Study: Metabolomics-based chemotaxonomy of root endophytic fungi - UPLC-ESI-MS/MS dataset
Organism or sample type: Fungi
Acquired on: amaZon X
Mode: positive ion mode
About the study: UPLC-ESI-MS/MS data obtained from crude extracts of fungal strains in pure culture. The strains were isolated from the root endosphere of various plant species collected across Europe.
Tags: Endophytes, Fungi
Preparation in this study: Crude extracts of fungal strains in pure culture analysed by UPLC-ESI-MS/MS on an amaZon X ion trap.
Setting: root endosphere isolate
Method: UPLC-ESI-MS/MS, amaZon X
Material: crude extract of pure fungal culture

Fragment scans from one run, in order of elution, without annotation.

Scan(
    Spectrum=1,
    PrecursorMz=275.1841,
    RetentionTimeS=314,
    Mz=np.array([145.070, 147.022, 148.991, 159.078, 161.000, 175.039, 177.025, 187.133, 189.002, 201.035, 213.078, 213.980, 215.019, 229.086, 231.078, 233.058, 247.073, 257.047]),
    int=np.array([18, 100, 15, 22, 17, 20, 57, 31, 25, 90, 54, 16, 33, 33, 44, 42, 40, 86])
)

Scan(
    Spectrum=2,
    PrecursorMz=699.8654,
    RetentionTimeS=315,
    Mz=np.array([345.075, 377.147, 419.160, 420.099, 580.984, 623.985, 636.990, 640.186, 651.997, 654.300, 662.159, 664.153, 680.132, 680.868, 681.247, 681.710, 682.107, 683.003]),
    int=np.array([31, 39, 35, 40, 30, 29, 28, 26, 26, 26, 48, 29, 100, 56, 77, 32, 74, 60])
)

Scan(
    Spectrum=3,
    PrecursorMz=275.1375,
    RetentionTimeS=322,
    Mz=np.array([183.130, 187.057, 188.102, 200.996, 209.179, 211.079, 213.101, 215.083, 227.122, 229.056, 231.141, 233.140, 239.079, 245.092, 246.092, 255.071, 256.111, 257.058]),
    int=np.array([26, 38, 30, 50, 54, 26, 64, 30, 42, 36, 55, 29, 29, 38, 29, 100, 36, 83])
)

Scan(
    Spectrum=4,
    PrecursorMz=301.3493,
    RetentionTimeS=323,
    Mz=np.array([197.041, 199.161, 213.056, 217.022, 239.156, 241.033, 243.060, 254.187, 255.120, 257.111, 259.078, 272.233, 273.114, 281.129, 282.119, 283.086, 284.109, 284.997]),
    int=np.array([30, 14, 23, 18, 15, 43, 29, 13, 93, 51, 100, 14, 13, 15, 27, 86, 17, 24])
)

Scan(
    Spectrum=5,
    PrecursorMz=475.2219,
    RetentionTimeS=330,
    Mz=np.array([186.006, 195.128, 196.139, 223.106, 224.101, 229.046, 251.105, 252.032, 253.077, 397.159, 429.065, 439.133, 440.173, 455.199, 456.121, 457.114, 458.162, 459.233]),
    int=np.array([3, 52, 7, 100, 16, 3, 51, 9, 4, 3, 3, 53, 11, 4, 5, 87, 11, 3])
)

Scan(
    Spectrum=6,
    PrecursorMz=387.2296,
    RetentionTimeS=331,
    Mz=np.array([267.152, 269.126, 285.110, 287.089, 291.118, 299.228, 301.102, 309.134, 310.109, 327.122, 329.056, 333.094, 341.138, 345.143, 351.169, 352.133, 369.127, 370.120]),
    int=np.array([6, 12, 15, 27, 6, 5, 6, 31, 8, 28, 15, 5, 5, 25, 21, 7, 100, 24])
)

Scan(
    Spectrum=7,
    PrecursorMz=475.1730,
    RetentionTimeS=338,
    Mz=np.array([186.100, 223.078, 251.114, 288.102, 356.133, 357.089, 386.138, 395.131, 413.271, 429.068, 433.046, 438.128, 439.110, 440.090, 455.151, 456.156, 457.150, 458.116]),
    int=np.array([10, 60, 21, 25, 16, 11, 14, 12, 14, 12, 15, 15, 51, 14, 67, 84, 100, 42])
)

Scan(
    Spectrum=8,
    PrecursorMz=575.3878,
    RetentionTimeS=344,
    Mz=np.array([299.064, 300.055, 301.093, 345.097, 353.107, 530.081, 531.099, 538.166, 556.117, 557.196, 558.149, 559.228]),
    int=np.array([100, 20, 10, 4, 3, 2, 3, 2, 4, 5, 4, 3])
)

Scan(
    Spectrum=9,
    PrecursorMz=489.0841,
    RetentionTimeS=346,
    Mz=np.array([181.116, 209.147, 237.107, 238.149, 241.115, 265.116, 414.998, 451.104, 452.132, 453.150, 454.046, 455.084, 463.863, 469.165, 470.225, 471.139, 472.141, 473.185]),
    int=np.array([6, 22, 72, 9, 5, 11, 5, 19, 15, 33, 9, 5, 4, 39, 27, 100, 23, 5])
)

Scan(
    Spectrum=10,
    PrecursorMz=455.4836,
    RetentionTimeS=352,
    Mz=np.array([313.089, 329.016, 339.197, 355.069, 356.120, 357.084, 373.130, 393.185, 395.103, 396.141, 397.168, 410.286, 419.211, 421.081, 436.142, 437.119, 438.133, 439.158]),
    int=np.array([10, 9, 8, 29, 10, 14, 28, 12, 47, 11, 17, 9, 13, 9, 35, 100, 45, 41])
)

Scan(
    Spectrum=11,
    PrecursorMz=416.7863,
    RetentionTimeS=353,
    Mz=np.array([227.131, 271.047, 291.083, 299.172, 329.112, 330.129, 337.045, 345.024, 355.132, 357.118, 370.008, 371.166, 379.161, 380.283, 381.115, 397.167, 398.162, 399.143]),
    int=np.array([7, 9, 13, 7, 39, 9, 13, 8, 10, 12, 24, 8, 25, 7, 18, 100, 32, 43])
)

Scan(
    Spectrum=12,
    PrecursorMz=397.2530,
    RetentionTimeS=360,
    Mz=np.array([271.152, 273.104, 301.068, 315.099, 317.118, 319.072, 333.183, 335.110, 337.084, 338.141, 349.167, 350.083, 351.158, 361.130, 377.117, 378.155, 379.155, 380.121]),
    int=np.array([36, 17, 14, 66, 14, 20, 11, 16, 30, 10, 10, 11, 26, 24, 33, 23, 100, 19])
)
